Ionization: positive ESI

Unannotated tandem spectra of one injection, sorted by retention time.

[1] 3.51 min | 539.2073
# Mass	Height
137.057	45.8
151.039	87.0
160.052	19.2
175.076	39.6
187.078	17.2
191.071	100.0
290.091	19.9
303.099	17.8
307.101	24.5
317.118	29.5
318.120	26.5
321.114	51.3
322.114	23.8
333.111	73.4
335.130	30.4
345.112	20.4
347.127	49.2
349.140	26.1
359.131	33.2
511.206	36.2
521.197	33.4
539.209	24.5

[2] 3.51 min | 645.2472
# Mass	Height
137.060	33.5
176.070	10.3
187.076	24.4
188.076	9.0
194.071	9.8
201.089	10.0
222.065	10.3
231.081	10.0
237.090	9.0
254.102	10.5
282.090	12.8
297.112	100.0
298.115	22.1
303.104	31.1
307.096	20.3
320.102	12.4
321.114	30.0
333.107	14.6
335.129	27.5
345.107	9.3
349.137	10.0
645.239	18.8

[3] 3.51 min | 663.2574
# Mass	Height
122.035	12.6
137.059	100.0
151.040	24.7
191.071	10.4
219.078	9.1
265.087	18.0
286.107	8.8
291.098	13.0
297.116	17.3
298.114	7.7
303.117	7.4
304.111	8.8
305.122	7.1
307.095	8.8
317.121	7.9
321.112	9.9
323.134	8.8
335.127	8.1
349.142	7.2
539.212	13.3
540.206	10.2
663.260	8.1

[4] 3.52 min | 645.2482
# Mass	Height
137.060	18.9
151.076	5.3
175.075	6.8
187.077	14.6
201.091	12.3
233.062	5.3
265.087	8.9
297.114	100.0
298.116	11.1
299.127	9.9
321.112	16.2
323.131	4.7
333.114	12.5
335.128	24.9
347.126	7.7
349.141	6.8
495.178	5.5
507.181	4.8
508.178	5.1
521.197	26.7
522.202	8.2
645.247	21.2

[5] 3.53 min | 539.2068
# Mass	Height
137.060	98.1
151.039	48.1
163.076	18.5
189.070	22.5
191.070	100.0
247.076	23.2
255.082	21.8
277.085	31.5
285.089	22.3
291.100	20.6
306.093	20.6
307.102	21.1
314.088	25.1
317.116	50.0
321.110	33.2
333.107	38.6
335.129	21.8
347.123	35.1
349.143	33.6
359.127	18.2
511.208	20.1
521.195	33.2

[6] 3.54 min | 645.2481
# Mass	Height
137.060	29.0
187.077	13.6
194.075	9.4
201.092	18.6
221.058	8.0
222.073	8.3
265.093	8.5
277.089	9.5
282.088	10.9
297.114	100.0
298.116	14.5
303.096	7.0
307.098	7.4
309.116	6.9
321.112	8.5
323.128	8.1
333.114	9.9
335.132	23.2
349.144	7.3
443.153	6.8
521.192	13.1
645.246	10.4

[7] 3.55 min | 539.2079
# Mass	Height
137.059	70.3
151.040	69.6
175.077	57.3
176.049	19.8
187.078	30.0
191.070	100.0
255.081	19.8
257.094	30.7
261.093	18.8
277.081	23.2
290.090	19.5
292.071	27.6
302.094	23.5
317.121	25.2
321.117	20.5
335.123	26.3
347.131	23.9
348.135	24.9
349.145	34.8
359.129	29.7
511.206	22.9
521.199	28.7

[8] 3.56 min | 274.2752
# Mass	Height
81.072	16.6
85.102	6.0
88.078	14.3
102.092	8.8
106.087	11.1
149.086	8.3
156.060	12.0
171.105	14.3
177.040	11.1
193.948	16.1
274.276	100.0

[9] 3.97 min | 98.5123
# Mass	Height
87.008	14.4
95.032	13.0
96.008	100.0

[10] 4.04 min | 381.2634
# Mass	Height
81.067	1.5
121.058	2.1
123.043	1.9
156.073	2.0
165.091	1.9
171.064	11.2
210.095	1.5
215.039	2.2
257.071	1.9
279.104	2.5
285.028	3.2
309.134	1.8
310.117	2.2
321.170	1.6
337.148	1.8
344.107	3.1
353.048	2.8
358.089	1.9
368.117	3.2
369.121	1.7
372.787	1.7
381.264	100.0

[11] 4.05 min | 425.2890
# Mass	Height
91.056	8.3
124.038	5.3
164.081	4.3
165.053	7.1
179.000	3.8
185.004	6.1
187.148	8.9
191.179	4.0
197.126	6.5
209.090	7.5
211.207	4.2
215.087	12.8
232.064	4.9
285.239	10.7
285.267	3.4
295.075	6.9
355.085	3.6
367.065	5.5
385.652	6.9
403.132	3.4
423.275	4.5
425.289	100.0

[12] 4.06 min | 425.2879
# Mass	Height
83.021	1.8
151.031	1.7
191.187	3.1
198.056	4.4
208.990	1.8
215.091	8.4
216.097	3.1
217.107	2.8
219.139	1.8
239.124	1.8
254.254	2.8
255.250	3.5
259.130	2.1
285.175	2.0
285.242	21.0
286.251	6.2
293.129	3.8
342.161	2.0
343.044	1.8
365.212	2.1
403.149	5.5
425.288	100.0

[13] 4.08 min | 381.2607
# Mass	Height
97.064	5.1
122.068	7.0
124.048	6.5
127.035	13.0
131.089	8.7
154.923	7.6
157.066	4.5
180.072	5.9
196.070	7.9
224.089	5.4
225.161	8.2
234.033	5.1
241.090	7.0
282.133	5.6
295.930	5.6
296.116	9.3
312.136	7.3
364.190	4.8
365.181	6.5
379.214	8.2
379.282	10.4
381.265	100.0

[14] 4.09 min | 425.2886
# Mass	Height
124.071	6.0
136.921	3.7
151.051	7.5
172.944	18.5
173.078	6.2
173.095	4.7
174.936	4.7
189.796	4.7
190.952	22.9
213.966	4.1
215.089	23.7
217.106	5.2
253.102	6.7
261.181	3.7
274.930	4.3
285.231	3.9
295.148	6.2
311.133	5.2
315.078	5.6
341.129	8.6
341.162	6.5
425.288	100.0

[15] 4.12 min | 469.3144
# Mass	Height
98.973	7.0
105.064	7.5
124.036	6.1
154.928	6.4
171.062	18.2
176.022	5.1
190.947	10.7
210.088	5.6
215.089	9.6
217.102	11.2
259.075	5.9
259.118	40.4
260.116	5.9
261.139	8.8
277.121	5.9
309.091	7.8
321.243	8.3
341.136	12.0
372.139	5.6
383.164	6.1
450.207	5.9
469.314	100.0

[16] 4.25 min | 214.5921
# Mass	Height
79.067	6.3
105.032	4.9
123.042	10.2
131.978	7.3
135.046	5.5
137.061	22.4
146.973	5.9
163.005	5.7
167.032	5.9
167.953	6.1
169.065	4.5
173.982	5.9
179.003	16.9
186.052	7.9
191.993	5.5
193.062	16.5
197.012	25.4
203.084	100.0
205.079	6.7
209.961	8.7
211.999	8.7
212.086	21.9

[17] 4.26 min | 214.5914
# Mass	Height
123.045	17.7
131.973	8.2
132.952	8.2
134.047	11.9
137.061	25.1
137.990	8.6
155.974	9.1
158.945	7.8
166.997	9.1
172.961	10.3
179.108	9.9
180.092	9.1
181.017	10.7
186.095	10.3
189.978	7.4
191.985	19.3
193.061	89.3
194.086	14.4
203.084	100.0
212.081	16.1
212.986	11.5
213.076	9.5

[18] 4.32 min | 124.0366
# Mass	Height
96.053	9.9
99.945	8.6
109.029	11.1
113.967	8.2
114.965	8.2
124.037	100.0

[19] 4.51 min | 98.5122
# Mass	Height
79.014	11.4
87.004	93.5
90.947	11.4
96.009	100.0
97.003	12.2

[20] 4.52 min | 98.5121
# Mass	Height
87.004	86.1
90.941	18.1
96.009	100.0

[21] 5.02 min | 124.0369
# Mass	Height
82.025	4.7
124.037	100.0

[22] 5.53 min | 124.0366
# Mass	Height
113.961	100.0
122.087	88.2

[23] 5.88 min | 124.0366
# Mass	Height
112.039	7.1
113.960	4.4
118.072	7.5
124.038	100.0

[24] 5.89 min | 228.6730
# Mass	Height
81.068	23.5
98.975	14.0
149.074	19.8
171.092	29.4
180.020	11.8
186.013	15.4
193.088	18.4
193.130	100.0
207.142	41.2
214.153	57.4

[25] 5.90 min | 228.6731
# Mass	Height
79.053	86.8
105.036	45.3
124.026	69.8
126.032	39.6
133.085	22.6
134.995	41.5
154.118	64.2
156.071	54.7
163.964	24.5
170.111	71.7
180.082	62.3
207.147	100.0

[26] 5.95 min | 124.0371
# Mass	Height
82.064	11.3
90.948	9.5
124.039	100.0

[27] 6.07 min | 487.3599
# Mass	Height
98.976	5.9
134.009	7.8
147.960	5.6
176.150	5.9
205.085	6.9
221.115	5.9
295.166	5.9
295.203	7.5
300.885	5.6
303.097	5.6
305.254	6.5
357.093	4.7
370.068	6.2
407.291	6.5
425.353	3.4
426.342	6.9
431.213	5.9
481.979	4.0
485.113	4.4
487.358	100.0

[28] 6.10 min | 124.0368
# Mass	Height
84.958	6.2
90.944	11.9
107.013	15.7
124.037	100.0

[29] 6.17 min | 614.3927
# Mass	Height
87.044	4.9
89.061	9.7
121.103	4.9
125.017	4.5
133.087	4.9
133.107	5.1
144.078	15.2
149.983	4.5
183.100	4.0
210.113	4.7
232.139	5.5
240.130	5.5
281.036	4.5
293.181	4.7
325.906	5.7
336.140	6.9
378.243	4.3
531.333	4.5
603.404	5.5
612.457	4.5
612.779	4.3
614.396	100.0

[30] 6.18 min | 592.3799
# Mass	Height
85.102	5.1
89.060	13.2
99.115	4.6
127.152	3.6
137.057	3.1
166.090	4.0
188.098	7.3
197.237	5.2
199.129	4.0
209.770	5.5
210.116	5.8
233.131	4.8
279.154	3.9
283.171	3.3
303.129	3.6
308.221	3.6
422.251	3.1
531.037	4.2
589.474	4.0
589.885	3.4
590.412	4.9
592.379	100.0

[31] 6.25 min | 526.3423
# Mass	Height
93.067	4.2
102.070	6.5
105.069	4.8
124.050	5.0
155.196	6.0
193.082	5.8
197.232	7.9
210.121	5.2
254.138	4.6
283.177	4.8
294.243	4.6
353.224	4.0
377.218	5.6
417.230	4.2
482.814	6.1
488.590	5.2
504.321	4.6
504.848	6.5
506.868	7.1
508.072	6.0
524.124	4.2
526.340	100.0

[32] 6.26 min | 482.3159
# Mass	Height
85.103	0.5
86.103	0.5
89.059	3.8
102.067	0.7
107.071	0.5
133.084	0.7
144.077	0.6
155.102	1.0
166.090	1.5
177.111	1.7
188.104	2.0
210.113	1.2
219.120	0.5
232.131	1.2
276.160	0.5
373.218	1.2
377.215	1.0
457.327	0.6
471.321	0.5
479.308	1.1
479.810	0.7
482.316	100.0

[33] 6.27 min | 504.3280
# Mass	Height
80.947	2.0
85.103	2.8
113.125	2.1
124.079	2.2
127.037	1.9
133.085	4.4
165.127	2.2
166.082	4.9
177.111	5.4
210.115	2.6
218.033	2.1
289.153	2.8
296.152	2.7
308.222	2.9
441.315	2.6
465.157	2.7
482.308	2.6
483.819	2.4
486.215	2.2
501.372	4.9
502.378	2.7
504.327	100.0

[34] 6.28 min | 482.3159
# Mass	Height
89.060	6.0
101.070	2.0
127.113	2.4
133.092	3.8
165.957	2.2
166.093	3.0
188.103	4.9
193.094	2.4
207.050	2.0
221.138	2.2
228.970	2.3
229.052	2.2
284.183	3.2
329.317	2.1
361.219	2.3
425.286	2.1
437.245	2.1
441.258	2.8
449.961	2.5
479.322	2.1
480.328	5.2
482.312	100.0

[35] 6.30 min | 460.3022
# Mass	Height
83.090	5.3
90.067	4.7
102.070	3.1
133.088	12.0
134.999	4.8
144.077	4.4
155.091	3.8
157.112	4.5
176.150	4.1
177.121	3.7
217.108	3.1
218.891	3.5
277.103	3.7
333.185	5.6
377.218	7.6
399.276	3.2
401.272	5.7
403.026	4.4
452.919	4.1
458.297	6.9
458.356	3.2
460.302	100.0

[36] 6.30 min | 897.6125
# Mass	Height
89.057	1.2
133.085	2.2
139.138	1.2
197.221	1.6
203.063	1.9
215.089	1.3
266.178	1.6
297.138	1.1
299.202	1.2
435.836	1.8
460.075	1.6
516.681	1.1
529.321	0.9
545.796	1.2
569.955	1.3
714.767	1.1
783.470	1.2
796.482	1.2
893.414	1.3
893.661	2.4
894.592	2.3
897.615	100.0

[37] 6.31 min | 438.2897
# Mass	Height
89.061	5.6
98.976	2.6
117.959	5.5
124.076	5.5
133.091	5.8
144.074	7.7
155.101	5.3
177.109	5.3
193.181	4.1
195.090	3.6
202.070	5.8
210.154	6.0
221.136	5.5
238.130	3.0
254.102	3.4
328.189	5.1
333.190	4.0
400.173	4.0
435.428	3.2
436.366	3.8
438.287	100.0

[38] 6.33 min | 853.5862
# Mass	Height
89.061	2.1
177.113	1.5
231.063	1.9
245.937	1.7
247.941	1.5
248.921	1.7
287.990	1.7
307.266	1.6
420.216	1.5
429.955	1.7
439.189	2.0
480.391	2.1
676.978	2.0
694.997	2.0
807.952	4.0
807.992	4.7
808.042	1.8
809.571	1.8
849.609	2.7
850.614	2.2
851.119	1.7
853.586	100.0

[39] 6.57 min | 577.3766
# Mass	Height
85.097	2.9
87.017	2.9
89.057	7.1
111.116	3.2
133.090	7.3
144.079	6.8
175.106	4.1
177.111	3.5
188.105	6.1
207.055	3.5
250.043	3.2
308.962	4.5
337.249	3.8
377.216	4.5
387.266	3.4
552.694	2.9
552.837	2.8
567.897	3.6
570.771	2.8
571.222	2.8
575.371	3.4
577.373	100.0

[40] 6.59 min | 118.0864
# Mass	Height
108.041	12.5
118.087	100.0

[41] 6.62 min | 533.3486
# Mass	Height
97.060	2.3
113.132	3.7
114.062	3.2
133.084	2.5
155.174	2.2
173.130	2.7
186.034	2.4
189.104	2.9
303.147	4.2
333.193	2.6
333.336	2.6
359.268	3.7
371.230	2.2
475.283	2.6
491.210	2.2
499.124	2.6
511.837	2.9
512.349	4.5
518.674	3.2
525.288	2.7
531.829	3.3
533.348	100.0

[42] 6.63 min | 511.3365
# Mass	Height
83.088	0.6
85.103	0.7
89.058	1.6
131.068	0.5
133.087	0.7
144.077	1.1
146.093	0.5
166.091	3.8
176.096	0.5
177.115	1.5
188.103	1.4
202.120	0.5
210.112	0.6
395.225	1.5
508.847	0.6
509.268	0.7
509.340	1.9
511.336	100.0

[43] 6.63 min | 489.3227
# Mass	Height
80.051	1.8
89.059	8.6
123.917	1.7
133.085	4.8
134.088	1.7
144.077	4.4
146.092	1.8
166.087	1.5
210.107	1.5
221.145	1.7
232.126	3.2
333.194	1.7
377.214	1.6
411.285	1.7
413.272	1.7
429.282	1.6
439.847	2.6
463.237	2.1
463.849	2.4
481.269	1.6
486.310	4.1
489.322	100.0

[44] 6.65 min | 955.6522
# Mass	Height
171.073	2.3
175.865	2.4
204.950	2.0
223.087	2.4
259.110	3.1
343.311	2.3
436.227	2.1
437.208	3.1
441.300	2.8
687.395	2.1
724.585	2.0
840.760	2.0
858.886	2.6
911.323	2.5
935.727	2.0
950.695	2.5
951.079	3.0
951.665	9.7
952.228	2.3
952.659	6.4
953.842	2.4
955.652	100.0

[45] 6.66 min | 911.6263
# Mass	Height
85.102	1.2
99.121	1.5
162.911	1.1
175.099	1.2
178.113	1.1
221.079	1.1
245.108	0.8
251.075	1.0
267.170	0.9
300.299	1.1
326.234	0.9
424.323	0.8
442.284	1.1
468.806	0.8
495.418	0.9
726.049	0.9
892.599	0.9
907.673	5.2
908.687	2.2
909.445	0.9
909.686	1.2
911.628	100.0

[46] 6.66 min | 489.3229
# Mass	Height
89.060	14.9
116.989	7.4
121.100	8.4
123.041	6.8
127.143	6.2
131.074	5.3
163.138	7.1
198.859	5.9
199.084	5.3
207.057	14.6
373.268	6.8
385.186	8.4
421.240	5.6
428.036	7.1
465.261	5.3
486.368	28.2
487.363	10.2
489.321	100.0

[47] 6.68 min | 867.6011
# Mass	Height
89.054	1.0
175.133	0.5
375.203	0.5
468.312	0.5
479.348	0.6
485.355	0.5
763.470	0.5
846.612	0.6
863.656	1.4
864.601	0.5
864.648	1.0
867.602	100.0

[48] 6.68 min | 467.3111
# Mass	Height
80.949	4.5
89.060	7.3
117.090	3.1
131.070	3.1
146.076	3.2
165.097	3.5
166.093	3.8
191.104	5.0
196.086	4.7
202.876	3.8
235.210	2.9
271.157	3.5
299.069	3.4
309.160	3.1
321.287	4.4
390.247	3.5
400.325	2.9
427.312	4.4
428.355	9.1
464.813	3.1
465.262	3.7
467.310	100.0

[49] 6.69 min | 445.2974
# Mass	Height
89.058	9.7
99.044	4.6
104.877	3.0
123.078	4.8
135.111	3.4
227.042	2.3
251.087	2.3
283.168	3.9
319.112	3.0
389.209	3.5
414.298	5.3
418.280	3.9
428.301	3.5
442.279	6.4
442.791	3.9
443.190	3.7
443.224	4.8
445.297	100.0

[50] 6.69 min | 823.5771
# Mass	Height
89.058	0.9
120.961	0.9
133.086	1.0
140.984	0.6
177.118	0.5
211.084	0.8
270.283	0.8
300.297	0.6
367.145	0.7
393.902	0.8
402.046	0.7
518.400	0.7
729.454	0.7
739.027	1.0
740.508	0.7
758.554	1.0
812.613	0.6
819.612	1.8
819.896	0.8
820.637	0.7
821.478	0.7
823.575	100.0

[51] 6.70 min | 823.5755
# Mass	Height
133.090	0.7
732.961	0.5
802.602	1.2
818.620	1.5
819.622	2.4
820.628	0.7
823.574	100.0

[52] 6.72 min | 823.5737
# Mass	Height
95.083	0.5
177.115	0.5
802.625	0.7
818.614	0.6
819.618	1.8
820.627	1.7
820.702	0.5
823.576	100.0

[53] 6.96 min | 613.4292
# Mass	Height
123.041	1.1
124.083	1.7
133.088	2.1
157.104	1.2
221.140	1.3
239.064	1.5
247.027	1.7
251.220	0.9
281.051	1.2
295.186	1.0
328.226	1.4
331.174	3.0
357.146	1.4
372.252	1.1
410.209	1.0
417.212	1.1
457.994	1.7
542.375	1.5
553.361	1.0
575.248	1.5
610.329	1.6
613.431	100.0

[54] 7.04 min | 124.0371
# Mass	Height
123.087	10.1
123.116	14.8
124.012	6.0
124.037	68.8
124.087	100.0

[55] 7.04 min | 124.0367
# Mass	Height
123.087	16.3
123.114	10.7
123.952	10.7
124.036	42.5
124.059	9.1
124.087	100.0
124.143	5.2

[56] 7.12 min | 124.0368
# Mass	Height
115.960	20.6
124.038	100.0

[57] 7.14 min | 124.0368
# Mass	Height
124.035	96.4
124.084	100.0

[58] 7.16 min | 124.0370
# Mass	Height
123.090	7.2
124.037	42.3
124.087	100.0

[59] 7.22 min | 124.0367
# Mass	Height
120.966	17.0
124.036	100.0

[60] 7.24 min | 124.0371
# Mass	Height
116.972	19.6
124.038	100.0

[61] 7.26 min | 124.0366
# Mass	Height
101.950	7.5
124.039	100.0

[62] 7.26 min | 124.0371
# Mass	Height
123.056	8.2
123.091	7.9
124.038	52.6
124.086	100.0

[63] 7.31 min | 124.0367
# Mass	Height
83.056	11.2
124.037	100.0
